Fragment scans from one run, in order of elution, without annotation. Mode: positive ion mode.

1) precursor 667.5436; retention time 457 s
667.542	100
369.350	47
299.200	7
161.128	4
367.337	3
175.148	3
247.248	3
201.170	3
217.194	3
229.192	3
179.175	3
215.184	2
243.202	2
339.292	2
203.179	2
135.118	2
650.476	2
631.460	2

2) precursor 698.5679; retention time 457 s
369.351	100
698.571	89
367.335	42
551.328	36
495.264	32
607.388	17
681.553	16
370.352	13
575.482	13
616.489	12
439.207	10
645.547	9
663.466	9
385.338	8
384.328	7
680.616	7
663.503	7
453.348	6

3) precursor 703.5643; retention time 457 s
703.560	100
369.351	70
383.330	16
384.333	14
385.343	10
686.559	7
685.563	7
335.222	6
184.073	6
370.350	6
317.208	5
685.533	3
367.340	3
371.361	2

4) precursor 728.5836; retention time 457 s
728.581	100
369.350	41
549.489	32
693.571	4
668.550	3
710.576	2
367.334	2
551.490	2
135.118	2
693.524	2
233.219	2
397.301	2
360.247	2
675.574	2
675.538	2
687.431	1
383.369	1
147.116	1

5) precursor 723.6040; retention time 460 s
663.447	100
370.353	48
369.352	33
607.388	29
576.502	27
688.570	24
670.560	24
551.328	20
495.265	14
368.337	9
706.577	9
575.500	8
450.329	7
367.337	5
59.063	4
301.215	3
371.357	3
426.332	3

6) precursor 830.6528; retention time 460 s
830.650	100
668.643	14
557.385	10
575.500	7
813.624	7
533.394	5
601.522	5
184.074	5
650.619	4
369.352	3
531.364	3
795.632	3
663.464	3
667.641	3
577.516	3
795.593	3
632.622	2
607.396	2

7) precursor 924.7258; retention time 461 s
889.686	100
907.695	69
871.668	28
589.476	27
613.487	19
906.705	17
369.349	14
627.467	13
595.463	11
547.465	10
633.438	10
277.214	10
587.459	9
871.718	8
635.470	8
906.645	7
577.521	7
609.448	7

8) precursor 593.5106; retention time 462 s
575.504	100
593.507	71
313.271	23
369.351	17
337.276	16
313.293	12
339.291	6
575.557	6
225.147	4
225.166	4

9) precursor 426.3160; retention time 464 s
426.321	100
162.946	22
417.319	12
264.269	12
370.253	11
118.923	7
180.956	7
409.331	4
409.412	3
299.164	2

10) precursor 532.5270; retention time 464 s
515.410	100
532.528	48
329.214	30
151.098	27
143.016	21
333.300	8
347.235	7
515.484	6
89.061	5
161.030	4
115.021	4

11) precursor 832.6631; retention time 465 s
832.653	100
670.633	4
612.602	3
652.626	3
803.120	3
630.615	2
774.621	2
184.072	2
575.503	2
803.627	1
559.385	1
797.621	1
797.648	1
797.600	1
815.640	1
830.004	1
577.528	1
814.669	1

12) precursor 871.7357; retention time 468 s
813.682	100
184.073	13
854.680	3

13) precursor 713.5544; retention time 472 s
370.354	100
369.351	94
345.211	85
411.361	35
327.200	23
678.542	13
368.344	12
397.386	10
309.198	8
696.569	8
660.524	8
386.355	8
678.576	7
161.136	6
367.331	6
291.192	5
149.130	5
135.117	5

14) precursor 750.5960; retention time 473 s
750.596	100
369.351	46
383.367	16
575.502	11
690.541	6
381.351	5
733.583	4
609.573	4
477.357	4
477.323	4
732.601	3
453.349	3
733.547	3
479.374	3
561.489	2
451.342	2
491.370	2
365.197	2

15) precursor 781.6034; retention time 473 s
602.520	100
370.352	33
686.558	32
601.515	26
369.353	23
397.383	16
743.553	15
398.385	14
59.063	11
764.609	9
704.548	9
746.565	7
779.097	7
578.536	7
721.609	7
317.210	7
728.563	6
421.293	6

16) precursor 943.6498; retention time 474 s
943.659	100
219.173	68
908.703	44
890.694	21
799.510	20
576.505	17
926.730	15
575.501	14
574.486	11
926.661	11
883.637	9
362.171	8
926.704	7
743.444	7
346.177	6
925.730	6
670.456	6
564.357	6

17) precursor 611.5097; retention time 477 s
611.517	100
576.498	27
369.356	15
370.352	13
355.076	13
371.360	12
221.076	7
355.069	6
59.062	5
59.068	3
373.077	3
339.283	3
312.261	3

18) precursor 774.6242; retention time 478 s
774.614	100
501.358	40
757.596	36
477.357	17
369.352	13
575.501	11
184.076	3
601.513	3
714.550	2
475.335	2
739.593	2
475.357	2
503.365	2
337.273	2
370.355	2
263.241	2
721.524	2
549.473	1

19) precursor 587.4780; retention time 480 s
552.506	100
587.481	60
369.353	48
313.275	15
314.278	14
367.343	3

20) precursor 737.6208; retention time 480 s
370.355	100
369.352	82
720.560	36
351.216	23
702.551	16
369.209	15
352.220	13
333.206	9
315.195	6
334.210	6
464.345	4
316.199	4
438.330	4
161.132	3
147.118	3
604.535	3
684.548	3

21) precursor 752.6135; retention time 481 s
369.351	100
383.367	43
577.513	7
717.555	7
317.210	7
367.337	6
335.222	6
699.555	6
735.557	5
685.557	4
161.132	4
349.202	4
243.210	3
717.589	3

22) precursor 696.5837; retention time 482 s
696.584	100
369.351	52
661.551	13
577.517	12
679.565	9
423.309	6
293.212	6
367.338	5
397.298	4
311.218	3
581.542	3
275.200	2
161.133	2

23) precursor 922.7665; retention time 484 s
869.719	100
887.724	88
577.521	37
631.480	27
905.726	16
575.511	12
613.480	11
563.397	10
904.743	10
467.382	9
904.703	9
369.345	9
605.458	9
630.471	8
749.614	8
603.470	8
851.703	8
578.512	7

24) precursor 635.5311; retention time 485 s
369.360	100
267.203	68
370.347	60
575.451	40
618.483	21
600.525	20
59.064	19
369.346	16
575.500	10
564.479	10

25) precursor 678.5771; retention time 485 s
678.574	100
88.114	19
369.351	17
661.514	9
384.333	4
618.497	2
383.327	2
370.373	1
309.212	1
293.187	1
161.145	1
370.353	1
234.231	1
293.169	1
161.125	1

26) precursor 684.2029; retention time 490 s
684.201	100
429.088	22
341.017	10
355.070	9
221.082	4
281.050	2
359.034	2
400.981	2
369.342	2
370.353	2
207.032	2
489.057	1
316.203	1
266.994	1
324.985	1
475.004	1
295.109	1
681.998	1

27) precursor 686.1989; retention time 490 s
686.200	100
369.352	35
370.351	20
431.083	15
317.210	10
343.019	9
429.088	9
318.217	6
341.016	5
430.086	5
355.068	4
342.024	4
356.079	3
221.082	2
135.117	2
357.064	2
111.121	1
281.049	1

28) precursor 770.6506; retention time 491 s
577.516	100
735.610	29
437.326	27
369.350	17
411.308	15
703.558	7
370.354	6
371.355	4
710.579	3

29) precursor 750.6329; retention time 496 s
397.383	100
369.353	16
383.366	14
697.592	9
733.584	8
715.606	8
565.458	6
477.358	5
301.219	4
395.371	4
577.510	3

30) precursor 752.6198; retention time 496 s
752.626	100
383.367	47
369.352	26
479.372	16
453.356	12
577.514	9
398.386	8
399.394	5
397.382	4
493.390	3
563.500	3
161.133	3
717.580	3
147.117	2
699.583	2
243.214	2
335.221	2
317.207	2

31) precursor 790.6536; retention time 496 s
790.649	100
491.374	14
517.392	14
493.389	14
601.520	11
773.625	8
184.074	6
575.504	4
755.616	2
88.113	1
603.534	1
490.356	1
730.568	1
605.538	1
519.406	1
397.376	1
755.648	1
369.350	1

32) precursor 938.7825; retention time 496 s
391.284	100
548.507	56
475.414	40
419.355	21
149.024	13
577.510	9
903.750	9
531.484	8
921.701	7
408.310	6
575.506	6
641.445	5
867.716	5
599.508	5
279.160	5
613.477	5
369.362	5
885.711	5

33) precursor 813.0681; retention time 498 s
794.681	100
632.630	46
264.268	25
184.073	19
614.615	13
795.691	10
453.359	8
479.369	7
650.636	6
616.644	3

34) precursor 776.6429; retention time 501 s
503.370	100
759.608	97
477.357	44
577.516	42
369.350	38
716.557	25
184.073	22
603.532	17
551.503	17
348.218	10
313.272	8
59.062	8
370.353	7
489.355	7
398.385	6
718.572	6
383.367	6
397.379	5

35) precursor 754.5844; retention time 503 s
369.352	100
754.590	77
719.539	37
351.200	6
737.551	5
161.133	4
401.324	4
147.117	3

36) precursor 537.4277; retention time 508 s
369.351	100
537.428	13
243.212	5
257.231	4
287.273	3

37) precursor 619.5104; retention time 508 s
397.381	100
369.352	20
59.069	5
397.401	5

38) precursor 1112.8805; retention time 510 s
369.350	100
722.603	70
687.568	24
319.226	11
537.432	7
301.216	5
686.552	4
535.451	3
669.552	3

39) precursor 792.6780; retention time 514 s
792.675	100
493.388	36
603.533	17
519.404	13
88.114	11
577.517	4
775.641	4
491.374	3
495.402	3

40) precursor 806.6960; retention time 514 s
102.129	100
88.114	29
369.354	17
746.596	17
184.073	16
507.405	15
789.604	15
789.655	14
603.534	13
532.409	12
577.512	11
479.340	10
789.539	10
506.398	9
579.513	9
375.192	8
533.406	8
531.409	7

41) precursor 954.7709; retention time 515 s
954.767	100
919.731	31
577.515	26
901.723	23
663.495	6
637.482	4
937.745	4
575.499	4
639.494	3
601.513	3
625.521	3
615.503	2
603.531	2
781.631	2
576.505	2
731.587	2
475.343	2
769.617	1

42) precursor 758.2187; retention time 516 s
758.218	100
281.051	14
503.106	14
429.087	10
341.019	7
415.036	6
355.070	5
299.061	3
221.085	3
184.073	2
369.348	2
326.967	1
359.029	1
207.032	1
147.065	1
741.192	1
295.106	1
149.045	1

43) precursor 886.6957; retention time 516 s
851.704	100
869.724	12
597.479	9
868.719	8
575.497	6
571.470	6
613.472	6
573.489	4
833.698	3
869.687	3
577.516	3

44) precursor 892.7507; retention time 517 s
892.751	100
857.721	27
563.500	16
615.497	16
733.594	15
575.463	11
601.482	6
491.371	5
589.482	5
369.353	4
277.216	3
875.715	3
875.677	2
477.355	2
839.716	2
839.741	1
587.467	1
874.742	1

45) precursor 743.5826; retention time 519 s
537.391	100
599.441	80
551.404	72
613.454	55
577.420	28
375.215	13
231.099	12
559.407	12
183.063	12
397.381	10
398.387	10
591.437	9
369.351	8
169.048	7
487.346	6
245.115	5
507.379	5
573.434	5

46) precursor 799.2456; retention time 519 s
799.245	100
391.282	38
392.286	35
149.024	11
59.063	9
167.033	8
279.160	6
702.522	4
717.606	4
781.528	4
150.029	4
369.349	4
771.504	3
717.534	3
261.146	3
605.538	3
781.636	3
764.638	3

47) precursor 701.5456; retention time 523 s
701.545	100
369.350	11
370.353	11
371.359	10
333.203	8
666.590	7
372.362	5
383.370	2
648.568	2
295.229	1
277.215	1
684.586	1
278.223	1
296.234	1
666.620	1
243.212	1
699.286	1
684.635	1

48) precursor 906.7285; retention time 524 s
871.735	100
615.496	89
589.480	68
747.610	63
577.517	57
491.372	29
853.723	17
277.216	12
888.762	3

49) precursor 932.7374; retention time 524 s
897.745	100
615.493	71
603.529	35
773.625	33
879.734	25
602.521	14
915.700	13
491.372	11
613.483	10
617.503	9
614.486	8
616.497	7
277.216	7
493.381	7
641.516	7
797.654	6
633.505	6
601.516	6

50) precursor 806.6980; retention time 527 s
806.692	100
102.128	20
789.655	4
507.404	4
505.387	4
184.070	2
533.425	2
479.371	2
369.348	2
605.543	2
579.535	1
88.112	1
375.175	1
397.386	1
771.645	1
617.532	1
495.424	1
631.556	1

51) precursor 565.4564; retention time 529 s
369.350	100
565.458	65
397.369	34
397.396	5

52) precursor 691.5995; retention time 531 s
691.595	100
397.377	64
295.227	16
369.361	14
547.431	13
161.130	12
135.115	8
673.581	6
367.329	6
121.104	4
257.219	3
59.063	3
217.196	3
219.209	2
370.355	2

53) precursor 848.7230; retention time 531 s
848.715	100
813.697	87
369.349	31
535.469	14
571.471	14
795.684	11
573.476	9
531.438	8
559.457	8
184.072	8
577.525	7
760.573	7
243.207	5
741.346	4
589.485	4
830.713	4
559.484	4
557.450	4

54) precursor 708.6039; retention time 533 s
708.611	100
59.063	26
369.350	20
381.349	14
264.270	11
397.383	11
691.603	8
690.678	7
575.496	6
295.223	5
370.345	5
632.632	4
368.356	4
311.228	4
706.410	4
632.658	4
371.349	3
519.534	3

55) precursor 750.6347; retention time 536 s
397.381	100
750.630	69
369.352	23
715.604	11
733.603	10
319.225	8
370.352	6
301.215	5

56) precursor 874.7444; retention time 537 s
839.707	100
874.740	50
597.481	12
561.479	8
559.466	5
821.697	4

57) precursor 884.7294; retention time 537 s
867.701	100
884.722	65
613.478	43
573.483	32
587.463	27
277.214	13
849.691	8
611.463	6
589.480	5
549.483	3

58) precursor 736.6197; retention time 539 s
736.614	100
383.366	71
369.351	17
701.575	8
719.584	5
161.132	3
319.229	3
384.364	3
385.373	3
337.238	2
301.217	2
719.550	2

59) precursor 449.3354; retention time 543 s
449.336	100
59.063	96

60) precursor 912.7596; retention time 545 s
877.724	100
912.756	67
575.501	50
895.727	17
601.515	9
621.485	8
615.488	7
597.484	6
595.469	6
614.485	4
859.719	3
573.484	3

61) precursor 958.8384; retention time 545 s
958.829	100
88.114	12
923.756	12
941.721	6
641.510	4
905.749	4
577.516	3
603.534	3
667.521	2
629.547	2
605.543	2
369.352	2
613.478	2
604.543	1
853.724	1
637.485	1
639.492	1
659.523	1

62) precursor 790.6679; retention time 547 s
790.672	100
102.129	11
88.114	11
184.075	1
788.152	1
788.078	1
772.686	1

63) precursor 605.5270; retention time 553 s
605.529	100
369.349	34
303.230	8
237.186	7
317.249	6
569.441	6
587.444	5
343.270	4
569.417	4
493.328	4
477.374	4
243.221	4
367.340	4
201.160	3
477.395	2
219.178	2
329.246	2
223.144	2

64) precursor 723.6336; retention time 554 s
723.630	100
369.350	20
370.356	14
59.063	8
578.520	6
706.577	5
367.333	4
372.364	3
368.334	3
450.365	3
287.273	2
688.570	2
161.132	2
663.434	2
371.352	2
147.116	2
424.345	2
371.368	2

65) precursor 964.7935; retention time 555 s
964.784	100
929.754	84
601.519	13
603.526	11
649.512	8
647.499	8
627.526	6
947.760	6
602.514	5
625.513	3

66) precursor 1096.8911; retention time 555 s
369.351	100
671.572	53
706.609	41
1096.882	28
391.284	10
367.335	9
303.231	8

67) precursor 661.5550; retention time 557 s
369.349	100
661.550	28
293.210	17
643.646	6
147.118	5
643.615	5
275.202	5
383.367	4
264.268	4
177.127	3
367.332	3

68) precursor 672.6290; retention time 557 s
370.354	100
369.350	77
303.231	8
368.337	6
304.234	6
161.132	5
367.335	5
147.116	5
135.117	3

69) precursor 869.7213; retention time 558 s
869.714	100
613.479	38
575.497	18
589.480	18
277.215	10
587.462	3
615.495	3
577.517	3

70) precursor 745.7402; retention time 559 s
745.740	100
88.114	76
384.370	14
383.367	12
59.064	12
710.599	4

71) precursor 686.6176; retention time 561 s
384.369	100
383.366	73
369.351	12
303.231	8
370.351	8
304.235	6
371.356	6
381.347	5
161.131	5
243.211	4
382.354	4
147.116	4
651.572	4
372.359	4
257.223	4
244.214	3

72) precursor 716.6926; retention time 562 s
716.692	100
699.570	61
381.347	41
59.063	27
383.366	24
369.351	23
397.379	22
412.362	20
319.223	19
370.354	18
411.361	15
699.602	14
317.224	9
395.374	8
371.357	7
189.164	6
317.203	4
88.113	4

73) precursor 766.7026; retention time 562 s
102.129	100
88.114	84
369.351	7
764.257	5
764.190	5
397.391	4
731.577	4

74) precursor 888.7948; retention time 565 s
871.732	100
615.495	76
589.479	57
577.516	56
277.216	20
853.722	14
551.500	7
179.143	7
575.497	6
591.493	6
597.483	3

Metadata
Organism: Rattus norvegicus
Genotype: low capacity runner
Treatment: ad libitum feeding
Method: reversed phase LC-QTOF
Feeding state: Fast
Material: plasma
Time: 52 weeks of diet
Dataset: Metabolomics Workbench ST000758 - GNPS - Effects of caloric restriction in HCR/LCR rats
